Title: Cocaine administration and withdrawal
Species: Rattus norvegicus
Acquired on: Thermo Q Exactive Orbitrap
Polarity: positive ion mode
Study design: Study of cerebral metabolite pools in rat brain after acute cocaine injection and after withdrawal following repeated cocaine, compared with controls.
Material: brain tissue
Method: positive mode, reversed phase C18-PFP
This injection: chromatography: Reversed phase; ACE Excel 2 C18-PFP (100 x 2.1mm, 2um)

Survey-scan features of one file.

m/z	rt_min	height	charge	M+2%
171.1	3.12	6.1e4	-	-
776.1	3.12	5.0e4	-	-
734.1	3.12	5.0e4	-	-
209.2	3.12	4.6e4	-	-
968.9	3.12	3.8e4	-	-
812.7	3.12	3.5e4	-	-
306.2	3.12	3.5e4	-	-
855.2	3.13	1.3e5	1	-
701.1	3.13	7.2e4	-	-
830.2	3.13	5.1e4	1	-
726.4	3.13	4.8e4	-	-
836.4	3.13	4.5e4	1	-
847.4	3.13	3.6e4	-	-
728.2	3.13	3.6e4	-	-
920.0	3.13	3.2e4	-	-
665.3	3.13	3.1e4	-	-
808.5	3.13	3.1e4	-	-
726.9	3.13	9.2e4	1	-
731.9	3.13	7.9e4	-	-
993.0	3.13	7.4e4	1	-
773.2	3.13	5.1e4	-	-
824.5	3.13	4.7e4	1	-
969.7	3.13	3.9e4	-	-
618.9	3.13	3.7e4	-	-
565.2	3.13	3.6e4	-	-
748.7	3.13	3.6e4	-	-
669.7	3.13	3.3e4	-	-
670.9	3.13	3.3e4	-	-
943.5	3.13	3.2e4	1	-
683.1	3.13	3.0e4	-	-
759.6	3.14	7.1e4	-	-
570.3	3.14	5.9e4	-	-
506.2	3.14	5.0e4	1	-
695.4	3.14	4.8e4	-	-
739.9	3.14	4.5e4	1	-
850.2	3.14	4.4e4	-	-
906.5	3.14	4.4e4	-	-
617.0	3.14	4.2e4	-	-
997.4	3.14	3.8e4	-	-
764.8	3.14	3.7e4	-	-
667.1	3.14	3.7e4	-	-
901.2	3.14	3.6e4	-	-
610.2	3.14	3.6e4	1	-
564.1	3.14	3.0e4	-	-
782.8	3.14	3.0e4	-	-
694.7	3.15	1.1e5	-	-
909.2	3.15	6.6e4	-	-
502.3	3.15	6.4e4	-	-
708.0	3.15	5.6e4	-	-
795.9	3.15	4.9e4	-	-
998.0	3.15	4.0e4	-	-
608.0	3.15	3.7e4	-	-
616.0	3.15	3.0e4	-	-
926.6	3.15	3.0e4	-	-
908.7	3.15	1.3e5	-	-
804.1	3.15	6.9e4	-	-
925.9	3.15	5.8e4	-	-
896.4	3.15	5.1e4	-	-
963.4	3.15	4.1e4	1	-
755.6	3.15	4.0e4	-	-
293.3	3.15	3.9e4	-	-
765.4	3.15	3.8e4	1	-
849.6	3.15	3.7e4	-	-
829.9	3.15	3.0e4	-	-
249.3	3.16	8.9e4	-	-
959.2	3.16	8.3e4	-	-
594.2	3.16	4.3e4	-	-
89.3	3.16	4.3e4	-	-
723.6	3.16	4.1e4	-	-
277.1	3.16	4.0e4	-	-
664.1	3.16	3.7e4	-	-
830.8	3.16	3.3e4	-	-
823.8	3.16	3.1e4	-	-
540.4	3.17	9.6e4	-	-
736.2	3.17	8.1e4	-	-
748.1	3.17	4.9e4	-	-
172.2	3.17	4.6e4	-	-
644.9	3.17	3.4e4	-	-
841.2	3.17	3.3e4	-	-
894.4	3.17	7.0e4	-	-
754.8	3.17	6.2e4	-	-
661.6	3.17	4.1e4	-	-
961.4	3.17	3.6e4	-	-
951.0	3.17	3.5e4	-	-
705.6	3.17	3.4e4	-	-
143.2	3.17	3.3e4	-	-
769.6	3.17	3.1e4	-	-
826.6	3.18	5.2e4	-	-
525.5	3.18	3.1e4	-	-
319.3	3.19	1.1e5	1	-
839.2	3.19	8.7e4	-	-
263.3	3.19	8.0e4	-	-
753.3	3.19	6.7e4	-	-
359.2	3.19	5.5e4	-	-
233.3	3.19	3.3e4	-	-
718.6	3.19	3.1e4	-	-
803.4	3.19	3.0e4	-	-
174.1	3.20	1.4e5	-	-
816.2	3.20	6.2e4	-	-
582.7	3.20	5.3e4	-	-
